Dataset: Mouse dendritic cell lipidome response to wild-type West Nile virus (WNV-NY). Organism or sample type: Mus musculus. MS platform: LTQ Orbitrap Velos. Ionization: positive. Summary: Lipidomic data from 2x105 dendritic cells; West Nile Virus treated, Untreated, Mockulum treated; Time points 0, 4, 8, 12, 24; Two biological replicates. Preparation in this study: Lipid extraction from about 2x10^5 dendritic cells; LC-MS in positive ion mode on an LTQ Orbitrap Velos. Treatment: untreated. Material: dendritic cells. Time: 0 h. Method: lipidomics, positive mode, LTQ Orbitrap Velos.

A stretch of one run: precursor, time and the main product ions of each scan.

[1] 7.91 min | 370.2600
strong, over 50%: [325.182]
medium, 15 to 50%: [338.163 / 353.227 / 352.397 / 329.052]
weak, up to 15%: [279.206 / 307.242 / 328.154 / 195.043 / 308.353 / 240.301 / 351.667 / 334.317 / 293.243 / 289.278 / 297.213 / 295.069 / 327.089 / 362.331 / 298.281 / 332.334 / 235.246 / 356.022 / 170.177 / 312.274 / 206.118 / 296.317 / 310.335 / 277.244 / 245.802 / 335.260 / 152.109 / 269.246 / 281.181 / 330.220 / 268.293]

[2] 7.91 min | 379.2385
strong, over 50%: [344.234]
medium, 15 to 50%: [362.244 / 236.128 / 286.191 / 332.223 / 298.227 / 316.238]
weak, up to 15%: [347.179 / 326.224 / 361.194 / 343.231 / 99.945 / 336.786 / 217.020 / 361.750]

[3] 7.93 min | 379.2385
strong, over 50%: [344.214 / 362.193 / 306.043]
medium, 15 to 50%: [361.259 / 219.235 / 347.238 / 163.104]
weak, up to 15%: [241.103 / 343.175 / 332.347 / 307.130 / 319.208 / 292.293 / 223.185 / 334.307 / 362.902 / 236.193 / 320.175 / 317.141 / 370.390 / 323.159 / 345.133 / 333.256 / 351.342 / 337.235 / 250.090 / 335.152 / 360.071 / 263.119 / 286.177 / 225.124 / 285.275 / 309.301 / 222.150 / 359.031 / 277.138]

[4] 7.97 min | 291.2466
strong, over 50%: [259.112 / 203.090]
medium, 15 to 50%: [273.176 / 115.003 / 231.141 / 274.188 / 263.177]
weak, up to 15%: [235.144 / 161.138 / 199.093 / 189.103 / 193.075 / 217.164 / 157.116 / 245.226 / 241.148 / 249.270 / 221.081 / 175.093 / 177.119 / 213.206 / 185.102 / 256.218 / 232.076 / 111.128 / 259.942 / 272.333 / 207.126 / 149.117 / 233.142 / 165.170 / 255.195 / 123.096 / 133.127 / 143.175 / 229.107]

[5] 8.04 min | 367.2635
strong, over 50%: [307.227]
medium, 15 to 50%: [349.309]
weak, up to 15%: [335.272 / 290.275 / 170.123 / 309.135 / 295.219 / 311.186 / 320.333 / 308.114 / 239.159 / 209.219 / 297.350 / 293.285 / 321.249 / 332.202 / 350.292 / 175.152 / 336.251 / 306.243 / 325.318 / 340.097 / 233.065 / 255.188 / 322.083 / 291.195 / 345.780 / 279.185 / 250.278 / 241.203 / 323.174 / 294.303 / 226.206 / 301.157 / 257.238 / 337.142]

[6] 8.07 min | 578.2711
strong, over 50%: [560.282]
medium, 15 to 50%: [578.269 / 520.266 / 522.336]
weak, up to 15%: [369.255 / 128.008 / 561.328 / 387.236 / 533.311 / 451.263 / 521.153 / 192.049 / 569.612]

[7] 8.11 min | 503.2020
strong, over 50%: [447.138 / 503.201]
medium, 15 to 50%: [315.042]
weak, up to 15%: [391.075 / 369.187 / 313.123 / 135.022 / 147.118 / 181.028]

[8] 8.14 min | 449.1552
strong, over 50%: [337.027 / 417.112 / 393.088 / 330.103 / 389.117 / 361.122]
medium, 15 to 50%: [260.995 / 329.095 / 357.091 / 362.129 / 359.106 / 358.098 / 346.098 / 373.121 / 385.085]
weak, up to 15%: [135.022 / 392.083 / 147.118 / 418.119 / 347.103 / 345.124 / 163.017 / 301.100 / 314.128 / 239.049 / 136.026 / 331.108 / 109.077 / 344.121 / 107.086 / 227.048 / 409.744 / 391.075 / 131.914]

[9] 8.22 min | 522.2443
strong, over 50%: [480.248 / 303.260]
medium, 15 to 50%: [504.367 / 505.100 / 490.280 / 304.157]
weak, up to 15%: [369.295 / 493.314 / 503.737 / 450.942 / 466.212 / 465.215 / 514.103 / 449.522 / 420.298 / 361.288 / 219.204 / 513.351 / 486.195 / 477.517 / 505.906 / 343.329 / 329.215 / 471.201 / 256.058 / 293.214 / 313.113 / 464.139 / 409.191 / 468.088 / 482.909 / 206.177 / 459.421 / 351.277 / 376.282 / 385.735]

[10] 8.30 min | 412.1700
strong, over 50%: [340.076]
medium, 15 to 50%: [336.220 / 380.146]
weak, up to 15%: [115.950 / 352.195 / 394.216 / 304.289 / 395.232 / 340.907 / 367.216 / 309.194 / 248.194 / 403.723 / 292.136 / 349.213 / 240.171 / 335.347 / 307.153 / 334.368 / 353.926 / 245.243]

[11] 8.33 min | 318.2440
strong, over 50%: [206.135]
medium, 15 to 50%: [301.314]
weak, up to 15%: [283.253 / 220.269 / 264.944 / 218.204 / 221.186 / 183.194 / 168.163 / 206.973 / 261.089 / 273.200 / 204.198 / 152.079 / 236.280 / 234.263 / 171.088 / 160.170]

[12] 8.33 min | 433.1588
strong, over 50%: [433.158]
medium, 15 to 50%: [245.000]
weak, up to 15%: [377.095 / 147.118 / 321.032 / 98.985 / 223.054 / 279.117 / 215.145 / 189.166 / 163.017 / 161.134 / 226.989 / 151.017 / 133.102 / 210.952 / 159.082 / 91.055]

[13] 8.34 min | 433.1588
strong, over 50%: [377.099]
medium, 15 to 50%: [320.976 / 279.065 / 244.951]
weak, up to 15%: [215.096 / 335.123 / 222.957 / 388.192 / 322.943 / 416.260 / 415.016 / 226.923 / 158.985 / 387.203 / 271.256 / 189.197 / 187.112 / 377.879 / 147.050 / 192.973]

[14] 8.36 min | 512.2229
strong, over 50%: [495.336]
medium, 15 to 50%: [494.215]
weak, up to 15%: [503.552 / 471.078 / 449.344 / 477.312 / 456.184 / 425.484 / 453.328 / 452.343 / 482.214 / 496.101 / 468.319 / 492.222 / 497.409 / 447.072 / 293.148 / 327.343 / 384.116 / 255.083 / 393.206 / 365.245 / 467.344 / 484.452 / 308.121 / 312.267 / 275.307 / 296.230 / 318.289 / 217.108 / 245.956 / 382.323 / 245.175 / 182.210 / 400.042 / 145.150]

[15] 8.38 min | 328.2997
strong, over 50%: [98.985]
medium, 15 to 50%: [116.054 / 135.081]
weak, up to 15%: [143.827]

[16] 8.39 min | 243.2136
strong, over 50%: [173.135 / 187.120 / 159.065 / 201.105]
medium, 15 to 50%: [161.092 / 145.042 / 147.138 / 131.034 / 215.140 / 225.071 / 175.115 / 135.084 / 149.176 / 121.106]
weak, up to 15%: [133.058 / 119.059 / 163.148 / 95.133 / 226.212 / 107.133 / 105.118 / 171.165 / 211.205 / 93.051 / 177.183 / 193.135 / 169.174 / 151.125 / 183.184 / 117.149 / 208.087 / 198.110 / 188.118 / 207.152 / 83.083 / 178.186]

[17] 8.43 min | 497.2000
strong, over 50%: [497.202 / 441.138 / 371.192]
medium, 15 to 50%: [440.136 / 315.129 / 369.185 / 370.189 / 181.028 / 314.127]
weak, up to 15%: [313.122 / 127.017 / 183.032 / 283.112 / 179.049 / 285.117 / 182.031 / 284.116 / 195.044 / 209.059 / 180.053 / 196.046 / 197.049 / 385.076 / 227.050 / 229.054 / 210.062 / 181.054 / 211.063 / 228.050 / 129.021 / 259.067 / 258.060 / 439.137 / 340.176 / 257.063 / 199.951]

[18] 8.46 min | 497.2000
strong, over 50%: [441.164]
medium, 15 to 50%: [440.208]
weak, up to 15%: [371.212 / 369.268 / 479.265 / 442.154 / 439.251 / 370.271 / 315.251 / 385.174 / 480.428]

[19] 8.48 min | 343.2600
strong, over 50%: [277.217 / 175.077 / 279.236]
medium, 15 to 50%: [325.043 / 191.197 / 298.297 / 143.107 / 247.171 / 137.045 / 135.935]

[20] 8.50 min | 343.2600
strong, over 50%: [294.249 / 325.219]
medium, 15 to 50%: [243.160 / 167.113 / 326.223]
weak, up to 15%: [279.228 / 225.159 / 280.286 / 296.235 / 271.185 / 298.264 / 313.022 / 297.312 / 277.214 / 315.210 / 172.170 / 311.227 / 295.198 / 307.373 / 175.056 / 255.156 / 290.337 / 316.218 / 241.118 / 181.210 / 197.067 / 199.121 / 180.027 / 335.246 / 215.119 / 299.192 / 326.872 / 123.161 / 219.067 / 283.169 / 229.189]

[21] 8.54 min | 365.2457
strong, over 50%: [239.139 / 318.243 / 234.149]
medium, 15 to 50%: [365.244 / 253.154 / 221.128]
weak, up to 15%: [334.238 / 248.164 / 225.123 / 222.136 / 151.098 / 194.117 / 236.128 / 206.117 / 235.144 / 193.097 / 201.142 / 207.112 / 123.118 / 347.230 / 265.156 / 233.129]

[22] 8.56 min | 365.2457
strong, over 50%: [239.118 / 234.096]
medium, 15 to 50%: [318.212 / 334.224 / 253.152]
weak, up to 15%: [225.093 / 347.196 / 248.154 / 333.167 / 194.131 / 348.067 / 335.161 / 181.068 / 206.107 / 329.241 / 305.227 / 277.112]

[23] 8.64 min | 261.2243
strong, over 50%: [243.189]
medium, 15 to 50%: [163.114]
weak, up to 15%: [149.115 / 177.145 / 135.117 / 161.115 / 173.095 / 187.139 / 159.075 / 233.233 / 175.187 / 147.080 / 121.099 / 153.080 / 145.079 / 201.243 / 133.066 / 244.125 / 205.220 / 109.088 / 215.110 / 137.147 / 189.155 / 99.134 / 107.131 / 203.222 / 123.124 / 151.177 / 219.239 / 131.120 / 85.096 / 179.205]

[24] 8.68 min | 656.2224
strong, over 50%: [611.227]
medium, 15 to 50%: [638.513]
weak, up to 15%: [639.263 / 598.804 / 585.402 / 593.510 / 502.496 / 599.417 / 627.486 / 637.849 / 584.180 / 465.384 / 541.382 / 277.204 / 520.409 / 496.420 / 181.116 / 621.191 / 452.373 / 460.258 / 413.173 / 628.220 / 137.086 / 640.718 / 354.393 / 566.373 / 363.237 / 631.223 / 319.295 / 581.513 / 419.782 / 600.678 / 623.685 / 231.194 / 195.010 / 592.402]

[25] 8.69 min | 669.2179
strong, over 50%: [477.204 / 624.427 / 630.604]
medium, 15 to 50%: [651.203 / 652.328 / 638.499 / 660.674 / 647.454 / 613.406 / 611.453 / 392.788 / 601.210 / 521.727 / 364.050 / 408.346 / 622.439 / 368.012 / 536.227]
weak, up to 15%: [426.217 / 637.356 / 500.541 / 641.276 / 349.283 / 326.351 / 433.127 / 569.204 / 625.368 / 597.262 / 177.139 / 639.349 / 495.376 / 236.010 / 473.363 / 283.181 / 369.371 / 605.500]

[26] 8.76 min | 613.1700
strong, over 50%: [613.169]
medium, 15 to 50%: [557.106 / 425.010 / 424.008]
weak, up to 15%: [423.004 / 556.107 / 501.039 / 147.118 / 555.091 / 163.017 / 148.122 / 499.012 / 500.039 / 239.049 / 240.052 / 527.092 / 190.168 / 296.120 / 249.306 / 315.775 / 295.111 / 149.125 / 591.486 / 189.166 / 327.723 / 136.060 / 209.039 / 292.119 / 509.447 / 169.914]

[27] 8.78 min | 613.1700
strong, over 50%: [556.210 / 557.089]
medium, 15 to 50%: [555.289]
weak, up to 15%: [557.926 / 500.098 / 501.114]

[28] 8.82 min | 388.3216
strong, over 50%: [343.184 / 278.234]
medium, 15 to 50%: [296.264]
weak, up to 15%: [332.148 / 325.195 / 294.248 / 371.301 / 296.890 / 331.265 / 185.109 / 279.125 / 261.258 / 344.213 / 341.825 / 341.196]

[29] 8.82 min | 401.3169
strong, over 50%: [325.146]
weak, up to 15%: [310.121 / 279.104 / 362.807 / 369.088 / 223.242 / 107.120 / 312.238 / 110.947]

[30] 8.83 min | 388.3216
strong, over 50%: [343.169 / 278.209]
medium, 15 to 50%: [296.233]
weak, up to 15%: [332.102 / 294.184 / 325.275 / 278.912 / 371.216 / 331.099 / 185.080 / 341.298 / 295.240 / 344.080 / 370.317]

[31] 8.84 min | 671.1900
strong, over 50%: [611.163 / 555.100]
weak, up to 15%: [423.004 / 612.168 / 499.037 / 556.100 / 525.090]

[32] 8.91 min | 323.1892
strong, over 50%: [305.161 / 291.217 / 267.146 / 278.274 / 239.089]
medium, 15 to 50%: [306.280]
weak, up to 15%: [263.047 / 249.113 / 235.078 / 277.253 / 207.195 / 295.233 / 208.056 / 287.308 / 209.178 / 259.059 / 288.294 / 194.038 / 261.270 / 175.164 / 231.139 / 292.223 / 211.081 / 241.166 / 273.199 / 251.216 / 233.254 / 183.173 / 281.230 / 269.196 / 221.161 / 219.139 / 247.250 / 217.110 / 239.736 / 307.308]

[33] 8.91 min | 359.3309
strong, over 50%: [116.054 / 229.975]
medium, 15 to 50%: [191.109 / 291.082 / 313.221 / 341.214 / 279.235]
weak, up to 15%: [192.111 / 296.260 / 205.125 / 196.779 / 331.858 / 155.030 / 325.120 / 191.904 / 159.120 / 126.158 / 100.977 / 110.071 / 275.773 / 114.942]

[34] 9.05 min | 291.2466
strong, over 50%: [273.217 / 274.262]
medium, 15 to 50%: [259.163 / 235.083 / 245.251 / 231.145 / 263.259]
weak, up to 15%: [255.237 / 207.122 / 247.231 / 149.117 / 261.071 / 151.151 / 173.865 / 161.206 / 159.136 / 165.152 / 249.157 / 262.308 / 221.115 / 175.103 / 233.201 / 147.169 / 232.244 / 167.141 / 193.018 / 234.084 / 218.918 / 140.101 / 163.158 / 215.119 / 179.148 / 133.014 / 191.115 / 139.122 / 243.993]

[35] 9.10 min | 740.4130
strong, over 50%: [278.193 / 463.155]
medium, 15 to 50%: [261.254 / 243.194]
weak, up to 15%: [722.502 / 407.192 / 279.040 / 723.411 / 680.534 / 708.372 / 720.066 / 262.142 / 414.296 / 731.784 / 173.128 / 467.299 / 655.369 / 569.350 / 705.178 / 593.593 / 219.223 / 371.216 / 176.863 / 737.237 / 305.195 / 670.332 / 659.596]

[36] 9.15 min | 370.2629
strong, over 50%: [237.114 / 293.178]
medium, 15 to 50%: [269.141 / 353.112 / 325.205]
weak, up to 15%: [328.083 / 317.251 / 278.244 / 209.119 / 188.945 / 266.908 / 163.020 / 221.104 / 353.968 / 335.686 / 137.832 / 90.981]

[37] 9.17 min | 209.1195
strong, over 50%: [153.005 / 191.074]
medium, 15 to 50%: [181.093]
weak, up to 15%: [163.039 / 111.053 / 192.021 / 193.150 / 149.062 / 139.080 / 151.183 / 135.127 / 167.154 / 181.840 / 97.105 / 107.123 / 121.079 / 177.134 / 173.148 / 174.176]

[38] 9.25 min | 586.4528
strong, over 50%: [569.462]
medium, 15 to 50%: [568.459 / 278.274 / 209.182]
weak, up to 15%: [369.795 / 510.737 / 513.909 / 531.271 / 551.496 / 523.466 / 296.302 / 177.130 / 550.576 / 257.325 / 327.338 / 501.279 / 496.597 / 493.381 / 371.316 / 325.300 / 279.058 / 449.440 / 341.281 / 466.204 / 499.351 / 541.475 / 526.422 / 525.108 / 295.319 / 469.285 / 500.304 / 228.193 / 451.199 / 494.807 / 356.418 / 243.181]

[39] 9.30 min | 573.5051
strong, over 50%: [555.531 / 459.407]
medium, 15 to 50%: [538.478 / 556.524 / 442.379]
weak, up to 15%: [388.363 / 475.494 / 521.555 / 402.425 / 294.228 / 473.495 / 520.497 / 424.457 / 458.447 / 296.266 / 447.456 / 407.420 / 564.870 / 278.301 / 503.079 / 539.338 / 404.473 / 460.438 / 172.208 / 425.291 / 444.321 / 536.132 / 440.419 / 456.443]

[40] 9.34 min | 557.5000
strong, over 50%: [540.542]
medium, 15 to 50%: [523.532 / 522.503]
weak, up to 15%: [539.559 / 541.256 / 505.602 / 279.313 / 278.349 / 280.264 / 501.336 / 414.463 / 520.611 / 524.745 / 525.479 / 424.499]
